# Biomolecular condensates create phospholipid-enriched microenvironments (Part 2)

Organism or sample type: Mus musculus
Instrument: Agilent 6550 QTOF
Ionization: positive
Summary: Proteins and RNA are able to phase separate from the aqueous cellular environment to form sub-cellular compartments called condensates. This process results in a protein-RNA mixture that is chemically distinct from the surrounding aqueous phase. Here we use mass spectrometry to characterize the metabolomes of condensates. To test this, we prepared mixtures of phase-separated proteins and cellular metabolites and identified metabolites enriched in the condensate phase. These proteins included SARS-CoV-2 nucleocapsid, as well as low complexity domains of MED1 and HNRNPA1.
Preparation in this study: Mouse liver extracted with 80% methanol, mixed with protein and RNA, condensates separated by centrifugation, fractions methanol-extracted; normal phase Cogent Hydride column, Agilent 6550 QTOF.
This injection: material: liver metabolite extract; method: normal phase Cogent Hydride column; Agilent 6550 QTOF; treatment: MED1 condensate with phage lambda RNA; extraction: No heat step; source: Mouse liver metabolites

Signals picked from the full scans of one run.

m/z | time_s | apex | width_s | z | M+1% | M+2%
332.1 | 37 | 1.8e4 | 19 | - | - | -
137.1 | 37 | 1.7e4 | 4 | - | - | -
700.0 | 37 | 1.6e4 | 10 | - | - | -
406.0 | 37 | 1.6e4 | 12 | - | - | -
949.2 | 37 | 1.5e4 | 5 | 1 | 69 | -
167.1 | 37 | 1.5e4 | 18 | - | - | -
444.3 | 37 | 1.4e4 | 43 | - | - | -
265.1 | 37 | 1.4e4 | 26 | - | - | -
413.3 | 37 | 1.2e4 | 14 | - | - | -
159.1 | 37 | 1.2e4 | 16 | - | - | -
323.1 | 37 | 1.1e4 | 19 | - | - | -
153.1 | 37 | 1.1e4 | 16 | - | - | -
217.1 | 37 | 1.1e4 | 15 | - | - | -
325.1 | 37 | 1.1e4 | 8 | - | - | -
349.0 | 37 | 1.0e4 | 9 | - | - | -
224.1 | 37 | 9.9e3 | 41 | - | - | -
273.1 | 37 | 9.4e3 | 3 | - | - | -
426.4 | 37 | 9.3e3 | 5 | - | - | -
177.1 | 37 | 9.1e3 | 17 | - | - | -
249.1 | 37 | 9.0e3 | 4 | - | - | -
259.1 | 38 | 2.5e4 | 6 | - | - | -
272.2 | 38 | 2.0e4 | 42 | - | - | -
251.2 | 38 | 1.7e4 | 21 | - | - | -
281.2 | 38 | 1.7e4 | 12 | - | - | -
230.1 | 38 | 1.6e4 | 43 | - | - | -
562.9 | 38 | 1.4e4 | 9 | - | - | -
269.2 | 38 | 1.3e4 | 12 | - | - | -
242.1 | 38 | 1.2e4 | 41 | - | - | -
400.1 | 38 | 1.1e4 | 16 | - | - | -
272.2 | 38 | 1.1e4 | 41 | - | - | -
440.4 | 38 | 9.3e3 | 11 | - | - | -
114.1 | 38 | 9.2e3 | 14 | - | - | -
365.3 | 38 | 8.5e3 | 4 | - | - | -
235.2 | 38 | 8.2e3 | 9 | - | - | -
331.3 | 38 | 7.9e3 | 4 | - | - | -
221.1 | 38 | 7.8e3 | 4 | - | - | -
328.3 | 39 | 3.0e4 | 12 | - | - | -
342.3 | 39 | 2.9e4 | 6 | - | - | -
302.2 | 39 | 2.3e4 | 8 | - | - | -
191.1 | 39 | 7.8e3 | 12 | - | - | -
249.1 | 39 | 7.5e3 | 16 | - | - | -
360.3 | 40 | 2.7e4 | 5 | - | - | -
251.2 | 40 | 2.0e4 | 4 | - | - | -
279.2 | 40 | 1.5e4 | 6 | - | - | -
187.1 | 40 | 1.4e4 | 34 | - | - | -
580.1 | 40 | 1.3e4 | 14 | - | - | -
385.1 | 40 | 1.2e4 | 16 | - | - | -
228.2 | 40 | 1.1e4 | 11 | - | - | -
441.4 | 40 | 1.0e4 | 20 | - | - | -
275.2 | 40 | 9.1e3 | 7 | - | - | -
345.2 | 40 | 7.6e3 | 11 | - | - | -
346.3 | 41 | 2.9e4 | 11 | - | - | -
125.1 | 41 | 2.4e4 | 21 | - | - | -
298.3 | 41 | 1.8e4 | 8 | - | - | -
215.2 | 41 | 1.4e4 | 42 | - | - | -
228.2 | 41 | 1.4e4 | 42 | - | - | -
286.2 | 41 | 1.4e4 | 24 | - | - | -
207.1 | 41 | 1.2e4 | 21 | - | - | -
231.2 | 41 | 9.9e3 | 44 | - | - | -
356.4 | 41 | 8.5e3 | 8 | - | - | -
181.1 | 42 | 3.0e4 | 9 | - | - | -
174.1 | 42 | 1.8e4 | 23 | - | - | -
647.1 | 42 | 1.7e4 | 18 | - | - | -
279.2 | 42 | 1.7e4 | 37 | - | - | -
173.1 | 42 | 1.6e4 | 42 | - | - | -
221.1 | 42 | 1.1e4 | 6 | - | - | -
297.2 | 42 | 1.0e4 | 42 | - | - | -
214.2 | 42 | 1.0e4 | 9 | - | - | -
467.4 | 42 | 9.9e3 | 11 | - | - | -
344.3 | 42 | 9.0e3 | 8 | - | - | -
230.1 | 42 | 8.9e3 | 12 | - | - | -
470.4 | 42 | 8.0e3 | 10 | - | - | -
145.1 | 43 | 2.8e4 | 42 | - | - | -
273.2 | 43 | 2.6e4 | 10 | - | - | -
388.3 | 43 | 2.6e4 | 10 | - | - | -
202.1 | 43 | 2.1e4 | 18 | - | - | -
156.1 | 43 | 2.1e4 | 40 | - | - | -
242.2 | 43 | 2.0e4 | 40 | - | - | -
428.4 | 43 | 2.0e4 | 15 | - | - | -
567.0 | 43 | 1.7e4 | 13 | - | - | -
207.1 | 43 | 1.3e4 | 34 | - | - | -
348.2 | 43 | 1.1e4 | 12 | - | - | -
143.1 | 43 | 9.0e3 | 17 | - | - | -
226.2 | 43 | 8.2e3 | 14 | - | - | -
383.0 | 43 | 6.9e3 | 6 | - | - | -
200.1 | 44 | 2.7e4 | 42 | - | - | -
265.2 | 44 | 1.8e4 | 14 | - | - | -
399.3 | 44 | 1.7e4 | 18 | - | - | -
697.3 | 44 | 1.3e4 | 14 | - | - | -
399.3 | 44 | 1.1e4 | 11 | - | - | -
481.5 | 44 | 1.0e4 | 19 | - | - | -
127.1 | 44 | 7.8e3 | 19 | - | - | -
300.3 | 45 | 3.0e4 | 11 | - | - | -
393.2 | 45 | 1.0e4 | 27 | - | - | -
403.3 | 45 | 7.6e3 | 8 | - | - | -
186.1 | 46 | 3.6e4 | 19 | - | - | -
369.3 | 46 | 3.2e4 | 20 | - | - | -
418.1 | 46 | 2.6e4 | 18 | - | - | -
244.1 | 46 | 1.2e4 | 19 | - | - | -
234.1 | 46 | 1.2e4 | 42 | - | - | -
195.1 | 46 | 1.1e4 | 41 | - | - | -
168.1 | 46 | 1.1e4 | 41 | - | - | -
331.1 | 46 | 1.1e4 | 16 | - | - | -
440.4 | 46 | 1.0e4 | 12 | - | - | -
309.2 | 46 | 9.6e3 | 40 | - | - | -
333.1 | 46 | 9.2e3 | 15 | - | - | -
371.1 | 46 | 2.4e4 | 16 | - | - | -
399.3 | 46 | 1.8e4 | 12 | - | - | -
296.1 | 46 | 1.7e4 | 41 | - | - | -
279.2 | 46 | 1.6e4 | 42 | - | - | -
279.2 | 46 | 1.5e4 | 10 | - | - | -
243.1 | 46 | 1.4e4 | 40 | - | - | -
323.2 | 46 | 1.3e4 | 22 | - | - | -
102.1 | 46 | 1.0e4 | 16 | - | - | -
221.1 | 46 | 9.5e3 | 11 | - | - | -
101.1 | 46 | 9.4e3 | 19 | - | - | -
188.1 | 46 | 8.5e3 | 13 | - | - | -
368.3 | 46 | 8.4e3 | 20 | - | - | -
286.2 | 48 | 2.8e4 | 17 | - | - | -
132.1 | 48 | 2.7e4 | 25 | - | - | -
901.2 | 48 | 2.7e4 | 16 | 1 | 39 | -
185.2 | 48 | 1.8e4 | 43 | - | - | -
255.2 | 48 | 1.7e4 | 16 | - | - | -
155.1 | 48 | 1.6e4 | 18 | - | - | -
114.1 | 48 | 1.1e4 | 31 | - | - | -
214.2 | 48 | 1.1e4 | 34 | - | - | -
467.4 | 48 | 1.0e4 | 13 | - | - | -
284.3 | 48 | 7.6e3 | 11 | - | - | -
374.3 | 49 | 3.0e4 | 17 | - | - | -
86.1 | 49 | 2.5e4 | 41 | - | - | -
251.2 | 49 | 2.1e4 | 17 | - | - | -
189.1 | 49 | 1.3e4 | 14 | - | - | -
930.2 | 49 | 1.2e4 | 16 | - | - | -
369.3 | 50 | 3.5e4 | 43 | - | - | -
316.2 | 50 | 2.8e4 | 17 | - | - | -
388.3 | 50 | 2.7e4 | 7 | - | - | -
416.3 | 50 | 1.9e4 | 18 | - | - | -
228.2 | 50 | 1.4e4 | 21 | - | - | -
151.1 | 50 | 1.1e4 | 23 | - | - | -
332.2 | 51 | 2.8e4 | 11 | - | - | -
295.2 | 51 | 1.9e4 | 27 | - | - | -
413.4 | 51 | 1.6e4 | 20 | - | - | -
467.4 | 51 | 1.2e4 | 13 | - | - | -
240.2 | 51 | 8.6e3 | 16 | - | - | -
428.4 | 51 | 1.7e4 | 7 | - | - | -
354.2 | 51 | 1.7e4 | 24 | - | - | -
427.4 | 51 | 1.5e4 | 23 | - | - | -
495.5 | 51 | 9.5e3 | 16 | - | - | -
247.1 | 52 | 2.8e4 | 31 | - | - | -
298.3 | 52 | 2.0e4 | 27 | - | - | -
544.3 | 52 | 1.7e4 | 9 | - | - | -
334.2 | 52 | 1.1e4 | 21 | - | - | -
365.3 | 52 | 1.1e4 | 33 | - | - | -
254.1 | 52 | 7.7e3 | 20 | - | - | -
674.3 | 53 | 3.4e4 | 9 | 1 | 40 | -
298.2 | 53 | 1.9e4 | 20 | - | - | -
689.2 | 53 | 1.5e4 | 7 | - | - | -
323.2 | 53 | 1.5e4 | 34 | - | - | -
350.3 | 53 | 1.2e4 | 39 | - | - | -
364.3 | 53 | 1.1e4 | 8 | - | - | -
454.4 | 53 | 1.1e4 | 11 | - | - | -
703.2 | 53 | 1.1e4 | 5 | - | - | -
485.3 | 53 | 1.0e4 | 6 | - | - | -
632.2 | 54 | 1.9e4 | 9 | - | - | -
395.3 | 54 | 1.9e4 | 24 | - | - | -
343.2 | 54 | 1.7e4 | 26 | - | - | -
675.2 | 54 | 1.6e4 | 8 | - | - | -
356.3 | 54 | 1.5e4 | 43 | - | - | -
323.2 | 54 | 1.1e4 | 41 | - | - | -
304.2 | 54 | 1.1e4 | 42 | - | - | -
382.3 | 54 | 9.7e3 | 37 | - | - | -
479.5 | 54 | 9.3e3 | 17 | - | - | -
367.3 | 55 | 2.5e4 | 27 | 1 | 37 | -
251.2 | 55 | 2.4e4 | 14 | - | - | -
380.3 | 55 | 2.2e4 | 10 | - | - | -
460.3 | 55 | 1.7e4 | 13 | - | - | -
309.2 | 55 | 1.6e4 | 41 | - | - | -
442.4 | 55 | 1.4e4 | 43 | - | - | -
695.4 | 55 | 1.3e4 | 8 | - | - | -
481.4 | 55 | 1.2e4 | 13 | - | - | -
386.3 | 55 | 1.1e4 | 30 | - | - | -
275.2 | 55 | 9.2e3 | 8 | - | - | -
359.3 | 55 | 9.1e3 | 22 | - | - | -
502.3 | 55 | 8.5e3 | 5 | - | - | -
332.2 | 56 | 3.3e4 | 9 | - | - | -
223.2 | 56 | 3.2e4 | 30 | - | - | -
424.4 | 56 | 3.1e4 | 9 | - | - | -
383.3 | 56 | 3.1e4 | 43 | - | - | -
183.1 | 56 | 2.7e4 | 42 | - | - | -
137.1 | 56 | 2.1e4 | 22 | - | - | -
467.4 | 56 | 1.5e4 | 24 | - | - | -
256.2 | 56 | 1.4e4 | 28 | - | - | -
441.4 | 56 | 1.4e4 | 28 | - | - | -
362.3 | 56 | 1.3e4 | 28 | - | - | -
349.2 | 56 | 1.3e4 | 9 | - | - | -
376.3 | 56 | 1.3e4 | 31 | - | - | -
365.3 | 56 | 1.2e4 | 23 | - | - | -
331.3 | 56 | 1.2e4 | 15 | - | - | -
454.4 | 56 | 1.2e4 | 32 | - | - | -
553.3 | 56 | 1.1e4 | 5 | - | - | -
